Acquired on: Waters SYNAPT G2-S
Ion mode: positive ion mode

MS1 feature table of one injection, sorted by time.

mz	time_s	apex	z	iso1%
516.531	503	4.7e2	-	-
528.259	503	4.4e2	-	-
752.228	503	5.2e2	-	-
1129.295	503	4.8e2	-	-
440.200	503	4.1e2	-	-
280.113	504	7.4e2	-	-
625.326	504	4.4e2	-	-
319.127	504	8.5e2	-	-
910.242	504	5.5e2	-	-
909.226	504	4.6e2	-	-
275.091	504	5.3e2	-	-
537.259	504	4.2e2	-	-
261.075	504	4.2e2	-	-
341.176	506	4.4e2	-	-
415.163	506	4.3e2	-	-
285.329	506	4.8e2	-	-
277.113	506	4.2e2	-	-
625.318	507	6.8e2	-	-
652.319	507	4.3e2	-	-
461.196	508	7.8e2	1	35
400.137	508	6.8e2	-	-
381.073	508	5.9e2	-	-
324.150	508	4.4e2	-	-
483.247	509	6.5e2	-	-
375.089	509	6.1e2	-	-
532.233	509	5.8e2	-	-
417.165	509	5.5e2	-	-
836.215	509	4.5e2	-	-
149.024	509	6.3e2	-	-
625.313	509	5.4e2	-	-
183.081	509	4.6e2	-	-
576.264	509	7.0e2	-	-
338.140	509	4.2e2	-	-
304.081	509	4.2e2	-	-
391.146	510	6.4e2	-	-
686.189	510	7.5e2	-	-
611.173	510	4.1e2	-	-
559.236	510	5.9e2	-	-
324.145	511	8.0e2	-	-
275.089	511	4.7e2	-	-
